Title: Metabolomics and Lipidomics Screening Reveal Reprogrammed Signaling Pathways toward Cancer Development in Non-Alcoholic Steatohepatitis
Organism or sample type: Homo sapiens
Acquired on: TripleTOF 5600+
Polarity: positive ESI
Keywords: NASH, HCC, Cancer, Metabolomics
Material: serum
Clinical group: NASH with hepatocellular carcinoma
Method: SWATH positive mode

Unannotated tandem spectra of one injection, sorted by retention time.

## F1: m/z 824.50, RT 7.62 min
strong (>30%): 822.762 822.459 821.517 821.360 819.450 818.482 817.420 816.226 811.527 811.346 810.491 809.493 808.493 805.473 795.484 767.925 549.477 289.930
medium (5-30%): 820.500 812.980 807.473 807.350 806.451 804.693 803.906 801.458 800.484 789.128 698.318 605.542

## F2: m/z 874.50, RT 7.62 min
strong (>30%): 861.502 860.491
medium (5-30%): 870.948 869.377 867.458 866.714 865.475 864.474 862.499 860.933 860.303 859.972 857.728 856.498 855.516 855.435 854.509 850.463 839.518 838.508 818.425 776.647 289.930 274.091

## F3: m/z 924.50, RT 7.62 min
strong (>30%): 920.504 919.556 912.219 911.469 910.508 909.503 908.468 907.492 907.235 906.655 906.490 906.248 904.463 904.209 903.730 903.523 901.542 847.461 291.925 289.928
medium (5-30%): 922.449 921.224 919.484 917.852 916.421 915.938 915.182 914.441 908.527 905.938 905.451 905.348 903.820 803.922

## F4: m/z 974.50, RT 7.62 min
strong (>30%): 972.561 971.561 967.862 967.532 967.195 966.847 961.526 954.524 954.192 953.857 953.519
medium (5-30%): 972.889 969.508 968.831 968.516 968.388 968.200 966.515 966.167 963.582 962.523 962.196 961.183 960.945 960.847 959.561 957.560 955.192 952.517 950.574 949.605 903.543 289.930

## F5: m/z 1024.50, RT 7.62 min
strong (>30%): 1006.555 1005.524 1003.607 1003.535 289.924
medium (5-30%): 1022.713 1022.531 1020.517 1019.524 1018.549 1016.566 1014.612 1013.477 1010.749 1007.541 1007.433 1006.819 1004.560 1004.512 1002.526 1002.382 1001.580 1000.877 974.837 968.856 966.843 961.168 953.842 291.930 290.933

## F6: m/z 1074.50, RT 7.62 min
strong (>30%): 1072.545 1071.647 1069.252 1068.416 1062.838 1062.525 1061.542 1060.679 1058.500 1057.321 1054.695 1053.659 1049.812 876.291 869.340 289.930
medium (5-30%): 1071.497 1069.606 1068.162 1067.608 1060.183 1057.628 1056.626 1056.287 1055.571 958.512 648.432 540.874 291.929 273.947

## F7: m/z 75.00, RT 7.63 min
strong (>30%): 59.049
medium (5-30%): 73.064 69.043 61.038 60.050 58.868 56.049 55.054 53.001
weak (<5%): 72.079 70.065 60.079 58.026 57.036 53.997 51.023 50.013

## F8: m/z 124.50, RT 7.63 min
strong (>30%): 118.085 77.038 58.063
medium (5-30%): 122.097 121.028 119.089 116.047 115.070 114.089 109.011 106.064 105.030 91.051 89.038 81.066 79.053 73.064 72.080 70.064 69.069 67.051 65.037 61.028 59.071 59.048 53.039 51.022 50.015
weak (<5%): 108.081 107.068 84.958 84.043 78.045 75.023 66.040 57.070

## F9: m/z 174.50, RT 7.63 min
strong (>30%): 162.113 149.023 135.043 133.064 105.032 77.037
medium (5-30%): 172.100 171.102 170.092 169.078 168.098 163.120 163.038 159.074 158.100 156.073 151.108 150.062 135.109 134.058 120.080 118.085 117.070 107.085 107.047 103.036 93.063 91.054 89.056 84.957 81.068 73.065 70.066 69.070 65.037 59.049

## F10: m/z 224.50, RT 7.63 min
strong (>30%): 216.158 134.059 100.074
medium (5-30%): 217.161 217.108 205.157 188.069 161.093 160.087 149.021 135.062 101.077 70.064 59.058
weak (<5%): 222.113 220.175 219.173 215.126 211.117 189.069 177.124 165.055 159.066 158.027 146.057 145.101 135.114 129.065 119.085 117.062 115.052 93.067 91.053 77.037 69.068 56.047

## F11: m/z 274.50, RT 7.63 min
strong (>30%): 149.023
medium (5-30%): 205.088 150.026 130.050
weak (<5%): 270.273 268.187 268.140 267.179 266.137 265.125 263.143 261.105 259.129 257.986 256.255 253.094 251.170 248.100 247.120 211.082 206.095 203.100 201.046 195.121 172.018 161.095 156.043 151.077 136.075 121.029 119.082 117.070 104.106 89.059 85.031 57.069

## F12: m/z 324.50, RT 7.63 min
strong (>30%): 322.146 321.141 320.183 317.119 316.212 314.212 305.157 304.149 303.144 303.076 302.191 301.142 289.929 289.127 283.177 279.087 273.958 265.124 253.008 223.068 197.930 161.101 133.087 89.060 59.061
medium (5-30%): 319.101 309.167 299.210 257.980 236.133 235.116 222.153 212.163 207.085 195.123 111.117

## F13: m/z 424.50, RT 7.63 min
strong (>30%): 416.256 415.252 133.084
medium (5-30%): 417.258 409.183 371.225 327.199 221.138 177.111 89.058
weak (<5%): 420.252 419.758 419.251 418.265 418.209 411.223 410.186 410.130 405.186 402.232 397.251 309.182 289.926 283.173 265.164 239.149 221.082 195.122 178.114 175.094 134.087 131.068 103.037 90.061 87.043 86.058

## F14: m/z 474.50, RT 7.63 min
strong (>30%): 453.206
medium (5-30%): 472.270 467.186 456.234 455.233 454.211 341.016
weak (<5%): 469.204 468.190 465.191 460.306 460.247 459.291 457.251 451.763 451.211 447.116 446.128 445.117 431.082 429.089 411.227 369.116 342.016 305.158 289.927 261.128 221.078 147.063 133.084

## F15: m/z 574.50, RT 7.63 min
strong (>30%): 572.276 571.277 569.805 569.254 565.198 564.335 563.318 562.320 561.282 557.249 556.304 555.250 553.836 553.236 552.313 551.205 550.337 289.932
medium (5-30%): 572.343 570.370 569.301 568.313 568.244 564.276 551.848 550.766 223.101

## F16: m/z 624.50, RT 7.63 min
strong (>30%): 622.368 613.327 612.315 612.182 611.191 610.188 605.334 355.065
medium (5-30%): 620.335 619.326 616.378 615.451 615.384 615.258 614.354 613.262 613.196 611.305 610.352 608.337 607.886 607.366 606.352 606.279 604.330 603.353 601.368 601.293 598.354 574.351 356.069 289.930 221.086

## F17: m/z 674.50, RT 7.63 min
strong (>30%): 671.393 671.330 670.352 669.349 668.354 667.381 666.389 664.399 663.398 661.301 659.383 658.372 657.334 657.272 656.933 656.314 655.280 654.352 653.404 652.353 649.384 642.408 639.382 355.073 341.019 289.928
medium (5-30%): 661.873 661.376 658.326 641.402 529.294 429.080

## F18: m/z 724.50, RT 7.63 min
strong (>30%): 710.417 708.414 707.416 701.353 685.441 289.931
medium (5-30%): 722.377 719.183 716.388 715.638 715.398 714.876 712.381 711.400 711.286 709.427 706.383 705.404 702.916 698.414 697.939 697.436 693.398 686.441 684.415 667.413 642.391 594.311 489.166 291.928 273.952 201.124

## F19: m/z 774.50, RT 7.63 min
strong (>30%): 768.431 767.428 766.406 765.404 760.229 755.429 754.418 753.415 727.432 289.933
medium (5-30%): 771.402 770.922 770.424 769.454 765.976 764.473 764.415 763.444 762.421 759.461 759.227 758.222 756.404 753.975 752.444 751.447 750.420 743.433 740.415 697.441

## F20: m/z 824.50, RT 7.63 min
strong (>30%): 820.505 820.431 819.465 819.292 818.480 816.450 814.407 810.464 809.513 808.493 807.386 289.927
medium (5-30%): 822.431 821.499 818.406 817.472 812.502 811.452 811.303 810.011 809.006 807.480 806.478 805.878 805.482 804.938 804.467 801.370 796.495 794.500 708.912 624.404 551.511 291.927

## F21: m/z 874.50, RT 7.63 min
strong (>30%): 864.486 861.484 860.492 854.505 838.512
medium (5-30%): 869.503 868.457 868.389 866.445 865.879 865.495 862.469 855.514 853.524 852.547 852.475 851.457 850.471 844.454 839.508 836.504 289.927 274.092

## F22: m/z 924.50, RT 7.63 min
strong (>30%): 922.510 920.489 918.680 918.476 917.512 915.370 909.518 909.345 908.929 908.493 907.460 906.531 906.462 905.504 839.514 291.919 289.924
medium (5-30%): 921.513 921.454 920.866 919.568 918.388 910.463 909.473 907.919 907.542 905.776 904.685 904.505 901.396 901.214 880.572 861.487 790.386 776.933 290.931

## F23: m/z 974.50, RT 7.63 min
strong (>30%): 972.571 971.557 968.531 968.205 967.864 967.530 967.189 954.855 954.517 954.193 953.859 953.524
medium (5-30%): 972.850 969.196 966.590 966.518 966.185 965.624 965.558 963.582 961.850 961.536 961.177 960.849 960.553 959.545 957.432 955.183 952.411 950.577 949.611 949.560 947.594 942.373 937.489 289.928

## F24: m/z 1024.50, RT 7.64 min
strong (>30%): 1005.549 1003.543 1001.532 289.931
medium (5-30%): 1024.507 1021.549 1020.533 1020.141 1019.560 1018.549 1017.554 1016.506 1012.855 1012.635 1011.967 1008.544 1008.438 1007.516 1007.181 1006.564 1006.492 1004.583 1004.504 1002.577 1002.205 981.484 979.406 954.185 291.927

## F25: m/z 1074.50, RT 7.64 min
strong (>30%): 1072.594 1070.577 1070.009 1067.696 1063.492 1058.629 1058.541 1057.547 1056.420 1054.755 1053.641 1051.506 927.381 926.384 870.338 869.317 740.283 289.928
medium (5-30%): 1072.519 1069.626 1062.069 1061.423 1060.595 1058.897 1052.192 1051.156 1009.384 741.273 611.293

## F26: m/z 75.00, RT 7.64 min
strong (>30%): 59.050
medium (5-30%): 69.041 65.040 61.038 60.986 58.065 58.039 56.051 55.054 53.038 53.000
weak (<5%): 73.061 72.075 72.041 70.064 63.997 60.078 60.049 59.075 51.022 50.016

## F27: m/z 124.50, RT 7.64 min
strong (>30%): 118.084 106.064 105.033 79.053 77.037 59.049 58.064
medium (5-30%): 121.027 119.089 117.056 116.048 109.010 108.081 107.068 105.068 104.048 94.044 93.058 93.036 92.049 91.052 89.039 84.046 80.046 78.041 73.064 72.079 70.063 69.068 67.054 65.038 59.071 56.050 55.053 53.039 51.021

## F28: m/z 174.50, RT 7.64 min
strong (>30%): 162.114 149.022 135.043 134.056 107.047 105.068 105.032 77.037 73.063
medium (5-30%): 172.114 171.147 166.080 163.039 161.105 157.100 156.077 143.076 133.065 120.081 118.084 118.061 117.059 115.054 103.042 93.058 91.054 84.958 84.078 80.051 79.053 70.065 67.052 65.037 59.047 58.064 53.038

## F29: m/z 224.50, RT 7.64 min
strong (>30%): 216.162 134.061 100.076
medium (5-30%): 220.186 217.165 205.159 188.073 165.056 161.098 160.092 149.024 101.079 70.066
weak (<5%): 222.116 219.172 217.105 215.133 195.120 177.128 177.054 166.069 159.068 151.090 146.060 145.102 135.064 133.096 130.049 129.067 121.029 111.118 93.071 91.054 77.038 59.058 56.049

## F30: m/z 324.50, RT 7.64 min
strong (>30%): 321.139 311.162 304.084 303.148 301.142 289.117 273.956 273.117 217.098
medium (5-30%): 319.119 318.139 317.118 315.220 315.144 313.281 312.167 305.155 305.125 303.075 290.122 289.928 283.177 272.098 219.123 197.924 177.115 171.097 163.091 143.084 133.085 114.895 112.895 111.116 98.982 89.061 59.060

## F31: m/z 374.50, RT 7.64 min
strong (>30%): 371.223 371.096 356.071 355.072 266.994 149.022 133.086
medium (5-30%): 372.222 372.092 366.241 365.160 364.225 361.140 358.241 357.070 352.231 351.928 351.188 350.225 345.158 341.186 341.095 323.204 291.917 289.926 281.053 269.001 267.999 261.146 253.154 199.924 177.110 167.035 129.055 89.060 73.046

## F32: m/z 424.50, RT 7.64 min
strong (>30%): 416.260 415.255 133.086
medium (5-30%): 417.260 409.182 371.229 327.201 221.137 177.112 89.059
weak (<5%): 420.258 419.753 419.259 418.259 412.233 411.223 410.125 404.190 401.254 397.245 353.233 309.192 295.104 289.930 283.175 265.161 261.160 239.150 235.120 195.123 178.115 175.098 147.066 134.089 131.070 87.043

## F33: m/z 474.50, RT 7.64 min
strong (>30%): 453.211
medium (5-30%): 472.278 467.191 460.249 456.241 455.242 454.219
weak (<5%): 471.226 469.192 468.195 465.192 462.143 461.303 460.305 459.290 457.242 451.218 446.126 445.124 443.210 430.083 429.091 343.018 342.019 341.018 325.701 305.160 289.932 221.084 147.065 133.085 89.058

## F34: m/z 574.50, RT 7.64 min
strong (>30%): 571.274 565.201 558.248 556.348 555.305 551.231 546.210 289.927
medium (5-30%): 572.351 569.794 569.236 568.200 567.249 565.701 563.335 561.318 561.273 560.311 557.706 557.276 557.210 553.811 553.331 553.187 552.340 551.344 550.360 550.256 487.299

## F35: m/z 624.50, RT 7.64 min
strong (>30%): 622.364 619.316 613.315 613.184 612.320 612.176 611.187 610.342 610.187 605.332 355.066 289.928
medium (5-30%): 620.351 616.345 614.345 613.237 611.833 611.346 608.339 606.340 604.337 602.359 601.354 600.880 594.854 586.353 574.366 357.064 356.072 266.999 221.085

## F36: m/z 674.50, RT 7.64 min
strong (>30%): 671.383 671.323 670.339 668.357 667.413 667.347 666.381 659.286 658.268 657.279 656.410 655.376 654.341 653.390 652.884 652.368 649.355 429.090 341.018 289.930
medium (5-30%): 672.340 670.417 669.368 669.310 664.375 660.346 658.337 656.300 586.336

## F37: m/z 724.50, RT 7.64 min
strong (>30%): 707.407 685.426 289.929
medium (5-30%): 722.373 721.392 717.309 716.385 715.897 715.640 715.382 711.424 710.411 709.429 709.360 708.924 708.416 706.410 705.390 702.266 701.278 698.447 686.416

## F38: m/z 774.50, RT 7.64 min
strong (>30%): 770.377 769.425 768.444 767.435 766.408 765.411 763.439 759.920 758.218 755.436 754.428 753.481 753.407 752.437 751.372 289.925
medium (5-30%): 771.452 768.870 766.305 764.447 763.910 763.369 762.383 761.224 760.437 760.235 759.237 758.395 757.440 756.393 754.363 753.975 751.441 750.424 727.454 681.367

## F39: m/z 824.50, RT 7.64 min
strong (>30%): 822.480 820.463 819.482 818.473 817.462 810.479 809.485 808.491 807.459 758.397 289.927
medium (5-30%): 821.486 816.459 815.499 812.434 811.530 810.411 809.001 806.915 806.488 806.402 803.454 803.349 801.949 798.506 794.436 749.435 735.432

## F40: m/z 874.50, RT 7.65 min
strong (>30%): 861.487 860.487
medium (5-30%): 874.494 871.372 869.323 868.504 866.479 865.443 864.483 863.472 862.503 856.509 855.494 854.504 853.531 852.775 852.537 852.485 851.439 850.452 840.510 839.509 838.500 837.493 836.480 289.928 274.092
